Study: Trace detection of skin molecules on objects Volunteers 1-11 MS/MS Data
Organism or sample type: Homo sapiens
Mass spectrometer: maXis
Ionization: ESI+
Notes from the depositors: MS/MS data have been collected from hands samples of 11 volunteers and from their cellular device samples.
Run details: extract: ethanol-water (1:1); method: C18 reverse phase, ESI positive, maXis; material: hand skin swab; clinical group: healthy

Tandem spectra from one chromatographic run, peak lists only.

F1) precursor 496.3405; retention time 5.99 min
{"data": {"184.0746": 100,"496.3441": 63,"478.3309": 24,"475.6762": 23,"133.1018": 22,"456.2377": 22,"317.1211": 22,"341.2507": 22,"275.2251": 21,"310.8270": 20,"313.0822": 20,"418.2299": 20,"379.1775": 19,"293.2116": 19,"255.2339": 18,"313.2829": 18,"283.1774": 17,"105.1067": 16}}

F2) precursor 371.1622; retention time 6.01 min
{"data": {"371.1677": 100,"268.2586": 37,"312.1115": 36,"354.3057": 36,"186.0308": 35,"201.1284": 32,"340.1125": 31,"259.2370": 28,"109.0975": 27,"271.2371": 27,"178.1729": 26,"352.3542": 26,"271.1389": 25,"348.2149": 25,"215.0148": 24,"239.1108": 24,"336.3195": 24,"301.1692": 22}}

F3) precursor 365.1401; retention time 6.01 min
{"data": {"345.2100": 100,"328.0729": 85,"169.0436": 82,"245.0676": 82,"324.2368": 82,"363.2307": 80,"347.2506": 75,"231.1331": 74,"346.1730": 74,"359.3965": 72,"173.1121": 71,"363.1351": 71,"227.0712": 69,"277.9836": 68,"348.1815": 68,"344.2219": 66,"309.1915": 65,"255.1798": 63}}

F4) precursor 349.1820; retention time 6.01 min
{"data": {"341.1880": 100,"209.1267": 81,"259.2306": 81,"137.1311": 77,"182.8436": 67,"181.1185": 62,"194.0916": 62,"95.0850": 61,"347.1320": 58,"89.0647": 55,"339.1815": 55,"307.0898": 53,"185.9521": 50,"180.9418": 44,"118.1050": 41,"209.8319": 33,"347.1950": 16}}

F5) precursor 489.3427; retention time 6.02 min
{"data": {"489.3428": 100,"383.1532": 43,"437.1843": 42,"442.1974": 37,"419.1780": 25,"401.1653": 24,"365.1487": 24,"402.1717": 21,"487.3468": 21,"443.2026": 20,"240.8546": 19,"384.1606": 18,"452.1641": 18,"421.1812": 17,"480.2806": 17,"99.0449": 16,"366.1772": 15,"342.2138": 15}}

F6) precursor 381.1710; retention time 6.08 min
{"data": {"381.1678": 100,"341.2209": 27,"287.0189": 23,"212.2096": 22,"104.1078": 18,"307.2047": 18,"363.1690": 17,"253.1409": 17,"327.8782": 17,"215.1722": 16,"379.2502": 16,"90.9743": 15,"330.1907": 15,"341.1732": 15,"107.9662": 15,"223.1124": 15,"340.1894": 15,"226.9492": 14}}

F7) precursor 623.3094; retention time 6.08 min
{"data": {"623.3065": 100,"621.4155": 50,"211.0927": 25,"544.7755": 20,"427.1161": 20,"357.2090": 20,"237.0882": 19,"420.1978": 18,"295.2219": 18,"503.9672": 18,"388.2936": 18,"277.2213": 17,"372.1766": 17,"184.1232": 16,"470.2948": 16,"522.1530": 16,"207.1382": 16,"396.7456": 16}}

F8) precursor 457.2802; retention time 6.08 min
{"data": {"457.2757": 100,"393.1608": 24,"350.1994": 16,"424.2928": 16,"277.1848": 14,"305.1583": 14,"246.8079": 14,"455.3965": 13,"229.0754": 13,"267.1594": 13,"381.1664": 13,"413.1905": 12,"184.1610": 12,"319.2849": 12,"360.1696": 12,"422.3000": 12,"351.3057": 12,"400.1996": 12}}

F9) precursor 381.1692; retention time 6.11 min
{"data": {"381.1695": 100,"339.1483": 80,"254.2496": 39,"272.1517": 37,"312.2520": 37,"361.2576": 36,"299.2462": 35,"158.1022": 33,"344.0853": 32,"310.3045": 30,"342.2284": 30,"227.0391": 25,"308.2968": 25,"378.3411": 25,"185.0311": 24,"359.2330": 24,"112.1242": 23,"320.2310": 23}}

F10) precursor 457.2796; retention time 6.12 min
{"data": {"457.2784": 100,"369.1639": 22,"393.1686": 13,"392.1730": 10,"370.1721": 10,"354.3505": 9,"428.7042": 9,"387.1717": 9,"195.1514": 8,"111.1177": 8,"139.9661": 8,"389.1917": 8,"374.1631": 8,"412.1765": 8,"255.1384": 8,"351.1530": 8,"454.7729": 8,"172.9263": 7}}

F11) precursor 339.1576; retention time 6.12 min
{"data": {"339.1597": 100,"299.1671": 36,"142.9406": 36,"124.1658": 27,"243.0139": 23,"166.0317": 23,"231.9805": 20,"337.1052": 20,"188.9966": 18,"303.1847": 18,"121.0628": 18,"290.8492": 18,"317.2129": 17,"213.1233": 16,"296.2959": 16,"85.0638": 15,"123.0712": 15,"156.9514": 14}}

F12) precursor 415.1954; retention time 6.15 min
{"data": {"387.1775": 100,"351.1454": 69,"393.1581": 67,"370.1679": 65,"391.0497": 58,"394.2182": 46,"143.1035": 44,"289.1929": 44,"269.0664": 43,"283.2541": 43,"345.1929": 43,"223.9003": 43,"332.2358": 43,"332.7145": 43,"287.1537": 42,"413.2390": 40,"367.1634": 39,"380.0528": 39}}

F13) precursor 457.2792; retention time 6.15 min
{"data": {"457.2769": 100,"369.1566": 38,"136.9216": 35,"454.2554": 18,"243.1471": 18,"230.1181": 17,"387.1638": 16,"166.0983": 15,"392.1792": 15,"215.0613": 15,"154.9296": 15,"342.2762": 15,"172.9448": 14,"352.2233": 14,"393.1602": 14,"326.8922": 14,"372.1651": 14,"263.1938": 13}}

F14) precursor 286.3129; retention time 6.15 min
{"data": {"286.3116": 100,"268.3133": 19,"135.0476": 17,"243.2495": 16,"205.1706": 16,"165.1001": 15,"204.1492": 13,"207.1410": 13,"240.2345": 12,"268.2286": 12,"268.2547": 11,"269.1479": 11,"269.2426": 8}}

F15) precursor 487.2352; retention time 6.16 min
{"data": {"487.2334": 100,"419.1757": 55,"442.1867": 41,"365.1471": 40,"401.1664": 37,"420.1795": 33,"275.0433": 31,"444.1976": 29,"477.2255": 28,"448.1550": 27,"466.2922": 27,"265.1982": 26,"328.1952": 26,"408.3493": 26,"101.0581": 25,"451.2001": 24,"471.3564": 23,"320.0707": 22}}

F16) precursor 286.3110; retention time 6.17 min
{"data": {"286.3095": 100,"86.0590": 12,"268.2998": 11,"113.0611": 9,"76.0369": 9,"130.0877": 9,"284.1517": 9,"147.0777": 8,"135.1192": 8,"151.1505": 8,"212.2008": 7,"268.1926": 7,"107.0875": 7,"144.1211": 6,"284.3194": 6,"264.1173": 6}}

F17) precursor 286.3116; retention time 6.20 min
{"data": {"286.3111": 100,"271.2269": 16,"76.0377": 12,"231.9741": 12,"174.2232": 12,"213.0272": 12,"226.7722": 12,"241.8802": 11,"127.1061": 10,"269.3087": 10,"268.3020": 10,"147.0343": 9,"284.3297": 8,"220.9400": 7,"240.2312": 6}}

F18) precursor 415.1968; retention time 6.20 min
{"data": {"190.9509": 100,"369.1641": 80,"310.3066": 76,"136.9266": 48,"231.1933": 45,"372.1686": 44,"127.0769": 41,"397.3120": 41,"191.1406": 39,"279.0486": 39,"303.1913": 39,"154.9360": 38,"371.1671": 38,"121.1043": 37,"413.3680": 37,"231.0965": 36,"172.9381": 35,"378.3097": 35}}

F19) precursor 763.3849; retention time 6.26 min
{"data": {"421.2332": 100,"422.2327": 38,"221.0576": 18,"321.1443": 17,"699.3291": 11,"420.1915": 10,"759.4891": 9,"365.1360": 9,"322.1736": 9,"652.3109": 9,"308.1955": 8,"347.1764": 8,"367.1559": 8,"649.3854": 7,"226.9552": 7,"353.3702": 7,"505.3389": 7,"654.0464": 7}}

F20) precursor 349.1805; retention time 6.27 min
{"data": {"349.1799": 100,"217.0874": 47,"312.2555": 37,"81.0672": 35,"161.0694": 32,"309.2159": 32,"194.1137": 30,"253.1156": 30,"289.2099": 26,"346.7281": 25,"133.8783": 13,"274.0449": 11}}

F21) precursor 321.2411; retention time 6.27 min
{"data": {"250.1280": 100,"299.0948": 79,"281.2575": 77,"305.9789": 73,"136.9635": 66,"255.9491": 61,"278.0233": 61,"254.1450": 60,"265.2112": 55,"275.0005": 53,"110.0677": 48,"241.8557": 24,"173.1592": 10}}

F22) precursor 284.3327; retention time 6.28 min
{"data": {"284.3308": 100,"76.0387": 8,"178.8477": 8,"141.1615": 8,"93.0710": 7,"225.0117": 7,"268.2979": 6,"239.9448": 6,"275.1587": 5,"266.1771": 5,"282.2508": 5,"208.8764": 5,"98.8549": 5,"230.9788": 5,"251.1859": 4,"114.0934": 4,"165.8010": 4,"197.1569": 4}}

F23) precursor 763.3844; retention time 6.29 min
{"data": {"421.2327": 100,"365.1373": 31,"171.1003": 24,"422.2373": 24,"283.0104": 21,"321.1449": 20,"719.3652": 19,"420.1840": 18,"113.0622": 16,"761.0132": 15,"137.0589": 15,"355.0732": 14,"420.9604": 14,"191.1022": 14,"754.3889": 13,"298.1736": 13,"359.2115": 13,"368.9567": 13}}

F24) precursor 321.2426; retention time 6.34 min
{"data": {"321.2434": 100,"281.2593": 28,"253.0776": 23,"287.1974": 23,"213.0158": 20,"184.8931": 17,"252.1135": 17,"303.2262": 17,"227.0990": 10}}

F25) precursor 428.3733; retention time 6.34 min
{"data": {"310.3090": 100,"428.3754": 64,"309.2781": 52,"311.3115": 31,"426.3026": 31,"425.2684": 29,"192.1071": 28,"363.1690": 25,"302.0256": 25,"338.2113": 25,"308.3386": 23,"426.2520": 23,"398.1968": 22,"282.1740": 22,"389.2034": 22,"366.7025": 21,"382.9157": 21,"220.0276": 21}}

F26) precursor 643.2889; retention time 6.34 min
{"data": {"365.1353": 100,"366.1411": 19,"625.6784": 16,"349.1772": 13,"80.0550": 11,"641.4374": 11,"189.0512": 11,"252.1482": 11,"561.2430": 11,"628.4824": 11,"228.2093": 10,"254.1576": 10,"636.3699": 10,"279.1917": 10,"602.1196": 10,"325.1792": 10,"339.2069": 9,"250.7983": 9}}

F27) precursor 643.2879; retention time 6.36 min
{"data": {"365.1340": 100,"366.1413": 25,"367.1342": 15,"641.4177": 15,"217.1138": 13,"351.1866": 11,"80.0568": 11,"252.1610": 11,"395.7639": 11,"227.2007": 11,"280.7960": 11,"329.1617": 11,"309.9438": 10,"639.9224": 10,"311.2863": 9,"368.3422": 9,"479.2917": 9,"277.7448": 9}}

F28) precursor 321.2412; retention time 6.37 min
{"data": {"321.2420": 100,"153.0073": 48,"305.1793": 43,"310.1505": 38,"319.2251": 37,"241.1201": 34,"302.2228": 34,"282.1674": 31,"305.0716": 30,"135.0523": 27,"206.9608": 24,"279.1720": 24,"149.0964": 23,"143.0036": 22,"267.2687": 20,"304.2246": 20}}

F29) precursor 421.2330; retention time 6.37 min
{"data": {"421.2357": 100,"113.0612": 54,"321.1406": 53,"299.2876": 50,"180.9739": 49,"380.2585": 46,"99.0073": 45,"135.0523": 45,"198.9906": 43,"387.2285": 43,"215.1839": 42,"227.1950": 42,"199.0157": 41,"307.1211": 41,"350.3484": 41,"419.2801": 40,"377.2433": 39,"384.3495": 39}}

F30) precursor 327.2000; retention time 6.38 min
{"data": {"196.0777": 100,"137.0612": 90,"289.1490": 74,"137.0100": 71,"311.1705": 71,"139.1109": 69,"161.0921": 62,"108.0902": 60,"185.0311": 59,"135.0499": 57,"199.0437": 57,"325.2366": 57,"304.1655": 56,"222.1539": 53,"257.1469": 53,"249.2166": 51,"325.3172": 51,"325.2689": 50}}

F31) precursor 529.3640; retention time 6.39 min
{"data": {"325.3205": 100,"529.3637": 75,"324.3243": 60,"250.1739": 56,"392.3701": 55,"206.0461": 52,"401.1233": 43,"395.2892": 42,"188.1336": 42,"342.2726": 41,"249.1475": 39,"255.1447": 39,"467.3365": 39,"188.9337": 38,"526.0369": 38,"115.0920": 36,"469.3465": 36,"460.0900": 36}}

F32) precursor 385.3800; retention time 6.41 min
{"data": {"324.3246": 100,"385.3827": 44,"325.3274": 27,"383.2007": 17,"164.0921": 15,"343.1617": 14,"379.2116": 14,"296.6745": 13,"147.1187": 11,"239.1412": 11,"177.0937": 11,"283.2739": 11,"123.1130": 10,"356.2132": 10,"345.2295": 10,"361.1751": 10,"372.2837": 10,"257.0669": 10}}

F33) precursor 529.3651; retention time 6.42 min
{"data": {"529.3689": 100,"206.0415": 87,"474.2232": 65,"155.0980": 63,"513.3474": 61,"325.3582": 55,"133.0877": 53,"232.0923": 52,"199.1361": 51,"399.1734": 51,"381.2865": 50,"369.2316": 50,"236.1366": 49,"330.1254": 49,"188.0297": 46,"388.2423": 46,"395.3322": 46,"435.1062": 45}}

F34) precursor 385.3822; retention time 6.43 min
{"data": {"324.3238": 100,"385.3784": 95,"325.3263": 28,"344.1662": 20,"383.2067": 19,"157.1083": 16,"383.2932": 16,"97.0264": 14,"363.7072": 14,"338.3642": 14,"364.7397": 14,"297.2127": 14,"284.2657": 13,"323.2130": 13,"97.1028": 13,"237.1800": 13,"243.0664": 13,"298.2731": 12}}

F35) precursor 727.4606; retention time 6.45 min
{"data": {"727.4567": 100,"641.3585": 14,"422.2351": 13,"271.1419": 9,"725.4441": 8,"214.1115": 7,"235.2299": 7,"263.0809": 7,"184.0724": 7,"89.0571": 7,"403.1971": 7,"422.3899": 7,"722.8188": 7,"362.2003": 6,"449.4147": 6,"574.2654": 6,"233.0600": 6,"125.0005": 6}}

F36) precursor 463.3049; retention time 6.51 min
{"data": {"463.3019": 100,"349.1798": 9,"379.1750": 8,"433.1979": 7,"401.2620": 7,"221.0640": 7,"215.0872": 6,"331.1595": 6,"361.1781": 5,"227.0956": 5,"239.1349": 5,"379.7227": 5,"180.1558": 5,"461.2698": 5,"231.0752": 5,"305.1856": 5,"314.6635": 5,"317.0848": 5}}

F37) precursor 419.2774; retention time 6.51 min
{"data": {"419.2763": 100,"284.2654": 8,"354.7693": 7,"381.7563": 6,"320.2197": 6,"123.0379": 6,"283.2799": 6,"201.0885": 6,"293.1223": 5,"416.2964": 5,"417.3670": 5,"189.1576": 5,"265.1718": 5,"155.0756": 5,"271.2300": 5,"277.2109": 5,"282.1134": 5,"353.2089": 5}}

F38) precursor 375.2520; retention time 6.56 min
{"data": {"375.2519": 100,"372.2074": 7,"353.2094": 6,"238.0692": 6,"327.8890": 6,"317.0322": 6,"235.1568": 5,"333.1899": 5,"283.8670": 5,"326.2057": 5,"212.0387": 5,"263.2261": 5,"101.0201": 4,"335.2042": 4,"249.1192": 4,"338.2736": 4,"278.1028": 4,"233.0449": 4}}

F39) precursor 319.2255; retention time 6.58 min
{"data": {"319.2252": 100,"264.1693": 31,"300.1897": 28,"229.1929": 25,"230.1243": 23,"305.1793": 22,"317.1846": 20,"190.1001": 19,"306.0798": 19,"227.1291": 18,"245.1019": 17,"196.1084": 17,"268.0040": 17,"301.2106": 17,"207.1440": 16,"209.0289": 16,"286.2479": 14,"227.0392": 3}}

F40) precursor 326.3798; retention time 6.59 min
{"data": {"326.3813": 100,"263.0876": 8,"318.1560": 8,"135.1193": 7,"264.0013": 7,"320.0283": 6,"186.2243": 6,"288.0375": 6,"95.0851": 6,"283.1706": 6,"250.0400": 6,"123.1198": 6,"125.0918": 6,"274.0417": 6,"147.9766": 5,"261.7956": 5,"280.1432": 5,"210.1836": 5}}

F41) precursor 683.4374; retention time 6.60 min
{"data": {"683.4338": 100,"366.3035": 10,"681.4372": 9,"597.3254": 8,"367.3178": 6,"621.6954": 6,"680.4573": 5,"165.0644": 5,"210.1115": 5,"337.1992": 5,"524.7789": 5,"650.9274": 5,"366.1583": 4,"468.8126": 4,"353.1904": 4,"666.9273": 4,"168.1089": 4,"337.1189": 4}}

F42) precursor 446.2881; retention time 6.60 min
{"data": {"446.2852": 100,"333.2301": 9,"444.3698": 9,"221.1384": 8,"335.3027": 7,"427.3686": 7,"199.1196": 7,"155.0982": 7,"362.2224": 7,"443.7831": 7,"402.2675": 7,"443.2854": 7,"109.0996": 6,"395.7126": 6,"413.7853": 6,"89.0583": 6,"435.2962": 6,"87.0454": 6}}

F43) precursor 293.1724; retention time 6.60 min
{"data": {"293.1699": 100,"125.1363": 20,"291.2056": 18,"193.1535": 17,"156.1279": 16,"291.1615": 13,"224.9463": 12,"271.8730": 12,"233.1483": 11,"207.1755": 8,"257.1981": 6}}

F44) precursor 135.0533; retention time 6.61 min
{"data": {"135.0532": 100,"95.4403": 36,"126.0523": 29}}

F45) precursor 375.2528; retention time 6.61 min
{"data": {"375.2495": 100,"144.0760": 7,"319.1607": 6,"369.2551": 6,"319.2247": 6,"215.0381": 5,"215.1198": 5,"133.0581": 5,"113.0718": 4,"249.1128": 4,"355.7297": 4,"104.0612": 4,"317.2839": 4,"330.3283": 4,"373.2712": 4,"362.2981": 4,"365.1543": 4,"294.2375": 4}}

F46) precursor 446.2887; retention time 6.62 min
{"data": {"446.2861": 100,"133.0872": 15,"444.3252": 12,"435.3019": 9,"145.1427": 8,"400.7651": 8,"331.2254": 8,"144.0712": 7,"222.1451": 7,"177.1364": 7,"165.0721": 7,"197.1152": 7,"231.1815": 7,"195.9052": 6,"444.2776": 6,"428.3504": 6,"443.1339": 6,"436.8054": 6}}

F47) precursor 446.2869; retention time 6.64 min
{"data": {"446.2842": 100,"444.3414": 28,"443.3286": 15,"210.1260": 14,"444.3067": 13,"219.1319": 13,"188.1037": 12,"155.1008": 11,"162.1061": 11,"443.8084": 11,"84.0453": 11,"443.2807": 10,"443.7791": 10,"257.1504": 10,"409.0897": 10,"429.3020": 10,"408.2011": 9,"413.1950": 9}}

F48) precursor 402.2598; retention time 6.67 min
{"data": {"402.2565": 100,"140.0383": 66,"400.3117": 23,"311.2924": 22,"206.1662": 22,"289.1749": 19,"379.2084": 19,"312.2944": 18,"381.2172": 17,"209.1325": 17,"133.0834": 17,"244.2247": 17,"367.2171": 16,"265.1692": 15,"233.0724": 15,"85.1006": 14,"185.0718": 14,"285.1621": 14}}

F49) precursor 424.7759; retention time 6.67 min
{"data": {"324.3242": 100,"424.7768": 80,"162.0224": 44,"221.1562": 43,"379.1802": 38,"299.9349": 36,"325.3373": 36,"164.0195": 33,"334.8113": 33,"412.6735": 30,"423.1796": 30,"380.1772": 28,"386.1794": 28,"95.0889": 27,"390.1695": 27,"223.2077": 27,"401.7771": 27,"357.1491": 26}}

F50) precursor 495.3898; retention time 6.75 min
{"data": {"327.1989": 100,"133.0835": 98,"89.0598": 81,"213.2154": 72,"295.1253": 64,"98.0736": 52,"402.3395": 52,"195.1286": 51,"269.1287": 49,"288.9228": 49,"493.8172": 48,"303.1227": 47,"419.1349": 47,"205.1082": 46,"278.0899": 46,"309.2162": 46,"128.0634": 45,"297.2382": 45}}

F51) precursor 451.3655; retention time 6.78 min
{"data": {"451.3668": 100,"133.0851": 81,"301.2701": 57,"89.0621": 51,"177.1132": 45,"283.1803": 45,"134.0894": 31,"274.1798": 30,"223.1451": 28,"448.2182": 27,"196.1640": 27,"252.0282": 27,"295.1557": 26,"332.2648": 26,"117.0956": 25,"317.0357": 24,"85.1042": 24,"153.0934": 24}}

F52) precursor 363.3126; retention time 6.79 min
{"data": {"361.3654": 100,"363.3073": 95,"133.0849": 84,"195.1227": 84,"89.0591": 46,"269.3031": 31,"226.9433": 27,"135.0800": 25,"196.0388": 23,"223.0976": 22,"127.1466": 21,"319.2814": 20,"114.1317": 20,"336.1590": 20,"293.2182": 19,"177.1065": 18,"361.4391": 18,"297.2404": 17}}

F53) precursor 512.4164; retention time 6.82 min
{"data": {"512.4197": 100,"495.3886": 79,"89.0628": 49,"175.0277": 31,"149.1037": 29,"392.1165": 29,"386.2547": 28,"302.2782": 27,"99.0390": 26,"161.0949": 26,"495.2986": 26,"134.0902": 25,"319.1891": 24,"213.1611": 23,"451.3736": 23,"489.1915": 23,"509.3463": 23,"510.4174": 23}}

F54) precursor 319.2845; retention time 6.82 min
{"data": {"89.0677": 100,"151.0972": 80,"165.0465": 65,"286.1403": 64,"152.1038": 63,"138.1368": 59,"263.2069": 59,"301.3004": 56,"89.0568": 51,"151.1409": 48,"291.1343": 48,"300.2725": 48,"205.1651": 47,"317.1953": 45,"90.9706": 40,"142.1321": 37,"226.2218": 37,"209.2159": 33}}

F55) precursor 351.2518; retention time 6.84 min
{"data": {"351.2541": 100,"261.1909": 29,"98.9875": 27,"194.1165": 27,"349.2676": 26,"97.1029": 23,"205.1964": 22,"285.2628": 22,"334.1710": 21,"349.2177": 20,"311.1144": 20,"107.9394": 18,"125.1540": 18,"331.3050": 18,"95.0870": 18,"141.0293": 18,"167.0018": 18,"165.1159": 17}}

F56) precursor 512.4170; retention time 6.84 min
{"data": {"495.3886": 100,"512.4116": 88,"89.0628": 51,"177.1115": 35,"505.4956": 34,"117.0935": 30,"327.2089": 29,"236.1614": 27,"151.0822": 26,"195.0987": 25,"496.3884": 24,"510.2961": 24,"480.4071": 23,"219.1318": 22,"256.7581": 22,"510.4159": 22,"223.1482": 21,"271.2633": 21}}

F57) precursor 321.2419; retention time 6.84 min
{"data": {"151.0967": 100,"89.0609": 33,"107.0733": 33,"170.2015": 28,"319.2744": 27,"185.1340": 22,"301.2072": 22,"257.2427": 20,"229.2863": 18,"133.0833": 15,"89.1191": 7}}

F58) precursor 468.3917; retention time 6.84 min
{"data": {"451.3600": 100,"452.3650": 100,"468.3896": 91,"133.0857": 56,"237.0822": 45,"289.1559": 44,"149.0600": 40,"225.0805": 40,"456.6964": 39,"307.2675": 38,"215.1781": 38,"369.2359": 38,"407.2852": 38,"186.0905": 37,"213.0159": 37,"319.2188": 37,"435.3683": 37,"341.2064": 36}}

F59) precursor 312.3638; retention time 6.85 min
{"data": {"312.3624": 100,"76.0387": 13,"279.6939": 9,"221.0230": 8,"197.1543": 8,"234.0054": 7,"89.0516": 6,"182.9942": 6,"293.2387": 5,"296.2914": 5,"269.1089": 4,"102.0965": 4,"219.1671": 4,"254.9098": 2,"293.2762": 2,"149.0430": 1}}

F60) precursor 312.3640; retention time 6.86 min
{"data": {"312.3612": 100,"291.1718": 11,"125.0918": 11,"95.0914": 10,"203.0908": 10,"109.0997": 9,"172.0436": 9,"227.0843": 9,"297.1309": 9,"121.1045": 9,"243.0141": 8,"147.1190": 8,"76.0370": 8,"85.0602": 8,"283.7367": 7,"308.0108": 7,"226.9494": 7,"247.2365": 7}}
